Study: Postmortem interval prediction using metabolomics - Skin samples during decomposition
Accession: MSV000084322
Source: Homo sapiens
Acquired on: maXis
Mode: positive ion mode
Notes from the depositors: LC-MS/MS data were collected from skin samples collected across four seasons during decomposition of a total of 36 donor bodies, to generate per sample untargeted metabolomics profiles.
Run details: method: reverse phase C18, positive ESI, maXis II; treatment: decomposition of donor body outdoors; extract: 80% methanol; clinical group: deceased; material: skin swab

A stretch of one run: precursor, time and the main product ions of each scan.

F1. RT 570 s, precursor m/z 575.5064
- 575.5041 100
- 573.4872 8
- 573.4493 11
- 367.1469 5
- 366.1652 4
- 338.1003 5
- 337.1048 14
- 319.2379 9
- 313.2863 5
- 302.1295 5
- 295.2227 8
- 279.2375 7
- 279.1978 4
- 277.2375 5
- 277.2074 5
- 263.2375 6
- 261.1064 6
- 260.9976 4
- 245.2162 4
- 239.2354 7
- 233.2302 11
- 213.1251 5
- 195.1423 4
- 193.1610 5
- 179.1574 5
- 177.1312 5
- 175.1477 4
- 175.1286 4
- 173.1123 5
- 169.1489 4
- 149.1309 4
- 109.0995 5
- 104.0723 5
- 97.0975 4
- 95.0837 6
- 91.0222 5

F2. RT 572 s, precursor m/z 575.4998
- 575.5025 100
- 573.4991 15
- 573.4172 6
- 573.3789 8
- 556.4138 7
- 509.2968 6
- 414.3626 6
- 405.3810 6
- 366.1373 6
- 365.1365 10
- 337.1061 17
- 321.2295 6
- 320.2582 7
- 320.2149 6
- 319.2664 7
- 319.1506 8
- 313.2507 7
- 301.2606 6
- 299.2454 8
- 297.2826 9
- 295.2143 14
- 277.2101 9
- 275.2768 5
- 265.2438 6
- 263.2463 6
- 261.1139 10
- 245.2054 9
- 221.1499 7
- 195.1449 10
- 189.1138 6
- 173.1110 6
- 163.1396 8
- 109.1038 6
- 107.0796 9
- 95.0901 7
- 93.0670 9

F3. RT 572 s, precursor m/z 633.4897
- 633.4972 100
- 631.6026 5
- 631.4789 37
- 631.3789 5
- 630.2027 6
- 618.5297 8
- 618.4698 5
- 617.4918 12
- 617.3290 6
- 615.4880 11
- 615.4246 6
- 496.1147 4
- 451.3850 5
- 375.2714 4
- 353.2376 7
- 352.2580 5
- 351.2534 6
- 340.2626 10
- 339.2942 6
- 339.2546 8
- 337.2761 9
- 337.0751 4
- 333.2312 4
- 323.2972 7
- 322.2401 5
- 321.2759 7
- 321.2398 4
- 321.1703 5
- 299.2566 4
- 279.2232 4
- 271.2670 5
- 264.2344 4
- 194.9985 5
- 169.1225 4
- 149.1359 5
- 109.0985 5

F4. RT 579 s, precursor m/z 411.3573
- 411.3567 100
- 409.0626 6
- 347.1525 12
- 327.3093 7
- 326.3548 9
- 275.2599 8
- 247.2432 7
- 217.1592 7
- 215.1378 8
- 187.1382 5
- 183.1088 6
- 178.1163 10
- 177.1637 8
- 175.1124 11
- 135.1190 10
- 95.0870 7
- 93.0651 10

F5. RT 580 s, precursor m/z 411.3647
- 353.3115 56
- 349.1991 20
- 257.1979 29
- 251.1199 14
- 239.1763 40
- 227.1169 30
- 215.1527 44
- 203.2222 13
- 191.1807 49
- 177.1429 34
- 176.1161 48
- 175.1164 100
- 148.0459 60
- 145.1164 34
- 102.0523 75

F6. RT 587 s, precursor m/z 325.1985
- 325.2029 100
- 323.3798 17
- 323.1956 14
- 290.2528 15
- 279.9095 17
- 261.9041 15
- 217.1015 12
- 149.0650 17
- 88.0871 18

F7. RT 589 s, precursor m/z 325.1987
- 325.1981 100
- 323.1767 12
- 307.2566 15
- 306.2789 11
- 305.2025 13
- 295.1997 10
- 261.8950 12
- 251.2076 9
- 243.8904 11
- 233.8685 10
- 95.0760 20

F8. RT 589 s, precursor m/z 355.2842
- 355.2820 100
- 353.2670 10
- 353.2133 28
- 339.2400 20
- 313.0617 10
- 287.1190 16
- 277.1566 11
- 224.1049 16
- 118.0890 17

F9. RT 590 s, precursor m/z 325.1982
- 325.1941 100
- 323.2751 5
- 323.1712 7
- 309.2369 11
- 279.9098 3
- 267.1508 5
- 261.9018 9
- 259.8999 6
- 255.0688 9
- 246.0816 4
- 233.8889 3
- 203.1105 6
- 157.0822 6

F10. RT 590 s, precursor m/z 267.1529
- 267.1514 100
- 121.1063 35

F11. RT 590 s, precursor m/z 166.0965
- 166.1172 37
- 166.0963 100
- 165.1740 5
- 165.1080 91

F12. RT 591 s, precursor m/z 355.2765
- 355.2727 100
- 227.1615 9
- 219.0464 14

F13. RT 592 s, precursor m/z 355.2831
- 355.2831 100
- 295.2256 9
- 295.1010 9
- 214.1095 6
- 183.0485 12
- 167.1036 6
- 138.0680 8

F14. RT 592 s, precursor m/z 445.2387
- 445.2341 100
- 443.3794 7
- 443.3251 14
- 443.2286 8
- 356.2906 3
- 343.1731 11
- 337.0713 15
- 333.0909 5
- 326.3343 7
- 315.0971 14
- 303.1982 5
- 289.0840 6
- 279.1914 10
- 241.0257 8
- 233.0655 7
- 180.0972 6
- 163.1085 6
- 162.1200 7
- 149.0045 8

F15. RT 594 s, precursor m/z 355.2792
- 355.2788 100
- 353.2850 5
- 352.8193 5
- 309.1350 7
- 263.2551 10
- 263.2291 11
- 205.0749 12
- 190.9043 4

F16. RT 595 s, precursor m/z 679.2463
- 677.5359 1
- 676.5853 1
- 391.3132 1
- 367.1487 5
- 367.1174 3
- 366.1382 21
- 366.0742 3
- 365.1364 100
- 365.0406 3
- 364.9556 1
- 339.1147 2
- 338.1169 8
- 337.1037 53
- 336.9915 2
- 322.2870 1
- 282.8159 1

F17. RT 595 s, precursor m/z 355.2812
- 355.2812 100
- 353.1837 4
- 319.1873 6
- 251.1281 8
- 223.0594 6
- 217.0768 12
- 159.1528 7
- 140.0472 8
- 111.0369 6
- 105.0683 6

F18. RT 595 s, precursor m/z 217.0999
- 198.1699 100
- 190.1225 72
- 144.1506 36
- 112.9125 76

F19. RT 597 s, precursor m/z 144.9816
- 144.9809 63
- 132.9530 6
- 131.9617 7
- 131.9298 4
- 128.9496 4
- 126.9609 4
- 125.9706 4
- 124.0093 1
- 123.1492 1
- 122.9607 11
- 121.9652 100
- 117.9815 5
- 117.0870 4
- 116.9542 4
- 114.9564 7
- 105.9534 6
- 104.9333 4
- 103.9549 15
- 103.9155 5
- 76.9340 4

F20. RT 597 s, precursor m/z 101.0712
- 101.0721 100
- 101.0391 8

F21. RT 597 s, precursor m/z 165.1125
- 153.9608 59
- 148.0841 100
- 147.0640 59
- 144.0007 62
- 140.9923 62
- 136.9478 50
- 124.0625 41
- 107.0644 70

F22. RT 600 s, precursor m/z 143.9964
- 133.9760 53
- 132.9706 79
- 126.9714 12
- 125.1040 20
- 122.0197 52
- 121.9910 15
- 121.9677 100
- 121.9065 27
- 118.9431 33
- 117.9808 24
- 116.9648 14
- 115.9575 10
- 114.9497 28
- 108.0863 23
- 105.0337 73
- 103.9576 12
- 102.9372 18
- 84.9567 16
